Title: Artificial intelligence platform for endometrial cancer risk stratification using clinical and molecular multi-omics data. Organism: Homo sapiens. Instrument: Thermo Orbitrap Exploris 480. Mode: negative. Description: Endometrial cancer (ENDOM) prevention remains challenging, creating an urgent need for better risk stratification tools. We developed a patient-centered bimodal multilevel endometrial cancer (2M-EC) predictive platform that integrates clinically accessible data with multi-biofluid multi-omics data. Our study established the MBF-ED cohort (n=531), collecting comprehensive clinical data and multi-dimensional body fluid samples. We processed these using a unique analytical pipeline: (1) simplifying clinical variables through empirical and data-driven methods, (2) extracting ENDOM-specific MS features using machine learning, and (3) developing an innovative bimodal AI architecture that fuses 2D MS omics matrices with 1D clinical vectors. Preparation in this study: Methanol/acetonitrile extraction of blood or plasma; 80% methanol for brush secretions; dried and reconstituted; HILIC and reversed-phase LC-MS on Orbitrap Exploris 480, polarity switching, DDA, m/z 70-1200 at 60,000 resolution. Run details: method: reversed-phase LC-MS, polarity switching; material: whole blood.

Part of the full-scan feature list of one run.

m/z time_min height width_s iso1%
431.316 8.97 1.9e7 5 30
451.343 8.97 1.0e7 11 30
850.595 8.98 2.1e7 4 55
393.301 8.98 1.3e7 8 27
239.202 8.99 1.0e7 12 14
508.340 9.00 2.1e8 5 28
582.377 9.00 2.0e8 5 33
568.361 9.00 2.0e7 5 35
528.273 9.00 1.8e7 4 35
1105.740 9.00 9.5e6 4 66
585.352 9.01 3.2e7 6 28
283.264 9.01 2.8e7 7 19
227.201 9.02 1.4e9 3 15
750.564 9.02 6.2e7 3 45
279.233 9.03 1.6e7 3 21
386.237 9.04 8.7e6 4 24
291.233 9.04 8.2e6 3 -
271.228 9.05 1.1e8 4 17
303.233 9.06 2.0e9 3 22
826.596 9.06 3.0e7 3 53
457.236 9.06 2.4e7 4 23
776.580 9.06 1.8e7 5 60
116.928 9.06 1.2e7 7 -
259.243 9.06 1.1e7 3 -
507.272 9.06 9.3e6 4 46
253.217 9.07 2.5e9 4 17
443.316 9.07 2.2e7 9 32
504.273 9.07 1.8e7 4 27
480.309 9.09 8.3e7 4 26
329.248 9.10 3.1e8 3 24
535.400 9.10 1.5e7 18 33
621.304 9.11 1.7e7 4 34
293.179 9.12 1.5e8 5 17
242.176 9.12 2.9e7 3 -
419.316 9.12 2.4e7 11 33
457.353 9.12 7.5e6 4 29
115.076 9.12 7.0e6 9 -
115.921 9.13 3.2e7 19 -
100.934 9.14 7.0e7 17 -
297.243 9.14 1.2e7 5 25
279.233 9.15 6.6e9 5 20
325.184 9.15 1.7e8 7 20
433.236 9.15 7.1e7 4 20
439.343 9.15 3.4e7 4 25
463.343 9.15 3.3e7 9 30
116.928 9.15 2.8e7 7 -
399.327 9.15 1.3e7 5 33
802.596 9.15 7.5e6 5 63
559.473 9.16 2.4e7 4 42
511.400 9.16 1.3e7 5 32
453.358 9.16 1.2e7 5 29
581.456 9.16 1.1e7 4 48
520.409 9.16 8.9e6 32 -
379.157 9.16 8.8e6 3 -
115.921 9.17 3.4e7 3 -
589.447 9.17 1.3e7 15 45
101.934 9.18 9.6e6 16 -
83.025 9.21 1.7e7 16 -
485.384 9.21 6.8e6 4 -
329.248 9.22 1.7e8 3 22
242.176 9.22 2.3e7 3 16
355.264 9.22 7.1e6 3 -
857.518 9.23 8.5e6 13 -
459.348 9.23 6.5e6 5 33
241.217 9.24 2.0e8 3 17
421.332 9.24 3.0e7 9 29
305.248 9.25 4.7e8 3 23
100.934 9.25 7.0e7 8 -
471.348 9.25 8.8e6 14 36
565.447 9.26 8.0e6 16 47
464.314 9.27 2.4e7 3 24
509.385 9.27 1.1e7 13 35
571.289 9.27 1.1e7 4 29
267.233 9.28 2.0e8 4 19
537.416 9.28 1.4e8 5 39
573.452 9.30 4.2e7 5 43
445.332 9.31 1.9e8 9 31
115.921 9.31 3.8e7 5 -
337.205 9.31 2.3e7 4 15
362.237 9.32 1.1e7 3 18
339.200 9.33 1.2e8 7 22
467.374 9.33 9.4e7 5 31
591.463 9.33 4.2e7 17 41
597.304 9.33 3.3e7 4 31
433.332 9.33 1.4e7 6 30
331.264 9.35 2.5e8 3 24
293.248 9.35 1.3e7 3 18
513.416 9.35 7.0e6 3 32
483.272 9.36 8.3e6 3 28
83.025 9.37 1.8e7 4 -
381.231 9.37 1.2e7 4 22
480.273 9.37 9.8e6 4 23
473.282 9.38 8.1e7 4 32
539.431 9.38 7.5e7 8 35
519.405 9.38 1.8e7 36 -
388.252 9.38 1.7e7 4 21
435.348 9.38 1.2e7 5 30
533.384 9.38 7.5e6 4 37
509.288 9.40 2.1e7 5 29
283.264 9.40 1.0e7 14 24
357.280 9.41 9.4e6 3 25
255.233 9.43 3.1e9 3 18
511.400 9.43 1.7e7 5 36
506.288 9.43 1.4e7 5 23
511.473 9.43 7.9e6 3 -
116.928 9.44 3.9e7 6 -
256.230 9.44 6.7e6 5 -
409.236 9.45 2.2e7 5 18
439.343 9.45 1.1e7 3 22
355.158 9.45 7.8e6 3 -
571.436 9.45 7.5e6 9 30
265.148 9.46 7.2e7 21 13
447.348 9.46 6.2e7 11 33
473.363 9.46 5.0e7 8 34
449.364 9.46 2.9e7 17 34
493.390 9.46 2.8e7 5 35
139.007 9.46 2.6e7 52 -
518.393 9.46 1.1e7 4 -
499.379 9.46 8.2e6 12 36
281.248 9.47 3.2e9 5 20
299.259 9.47 3.3e7 3 23
575.468 9.47 2.1e7 30 48
423.348 9.47 2.0e7 5 25
535.400 9.47 1.9e7 3 38
563.504 9.47 1.6e7 3 45
381.174 9.47 1.5e7 3 28
563.431 9.47 1.3e7 3 39
411.348 9.47 1.1e7 3 30
297.153 9.47 9.9e6 10 17
600.393 9.47 6.7e6 3 32
435.251 9.48 2.1e7 4 27
391.225 9.48 9.4e6 3 -
312.172 9.48 6.6e6 10 -
100.934 9.49 1.1e8 21 -
115.921 9.51 4.7e7 11 -
545.421 9.51 1.6e7 5 41
101.934 9.51 1.2e7 14 -
159.976 9.51 6.5e6 97 -
307.264 9.52 3.0e8 3 23
321.210 9.54 2.0e7 4 18
567.463 9.54 1.2e7 11 41
593.478 9.55 1.4e8 11 40
573.452 9.55 4.4e7 8 40
279.233 9.55 2.3e7 15 21
491.374 9.56 2.0e7 3 32
83.025 9.56 1.8e7 6 -
333.280 9.57 1.4e7 4 20
425.363 9.59 5.2e7 3 28
475.379 9.59 1.3e7 16 32
859.533 9.59 6.6e6 20 51
501.395 9.60 2.3e7 12 36
833.518 9.62 1.6e7 10 46
766.538 9.62 7.3e6 6 46
269.248 9.63 1.8e8 3 18
521.421 9.63 1.5e7 14 37
409.368 9.63 8.9e6 4 31
295.264 9.64 4.7e7 3 20
359.295 9.64 1.3e7 3 29
115.921 9.65 4.4e7 3 -
116.928 9.65 2.6e7 6 -
83.025 9.65 1.9e7 7 -
238.077 9.66 1.4e7 40 -
101.934 9.66 1.1e7 16 -
599.320 9.67 2.8e7 4 28
435.348 9.68 2.0e7 3 31
595.494 9.70 9.6e7 7 39
495.405 9.70 1.9e7 7 32
397.332 9.70 1.1e7 3 26
397.368 9.70 1.1e7 3 24
100.934 9.71 9.7e7 7 -
116.928 9.71 2.4e7 5 -
83.025 9.71 1.9e7 13 -
230.062 9.71 1.2e7 26 -
503.411 9.71 1.2e7 18 41
577.483 9.71 9.6e6 18 40
517.390 9.73 9.2e6 3 32
367.358 9.73 6.7e6 5 27
451.380 9.75 6.6e6 11 -
909.549 9.79 6.9e6 8 56
309.280 9.80 1.7e8 3 22
100.934 9.80 1.1e8 30 -
158.975 9.80 6.0e7 100 3
116.928 9.80 2.6e7 3 -
101.934 9.80 1.3e7 11 -
132.923 9.80 9.3e6 101 -
161.914 9.80 6.6e6 7 -
99.926 9.80 6.5e6 4 -
283.264 9.81 1.3e9 5 20
115.921 9.81 4.8e7 11 -
555.441 9.85 8.5e6 10 42
549.452 9.86 6.6e6 18 36
411.384 9.87 1.5e7 3 31
529.426 9.87 9.7e6 8 33
311.295 9.90 1.5e7 3 22
99.926 9.91 6.8e6 5 -
115.921 9.92 5.1e7 23 -
437.363 9.95 8.8e6 5 33
821.565 9.96 1.2e7 10 49
297.280 9.99 9.3e6 3 21
605.406 9.99 8.3e6 3 36
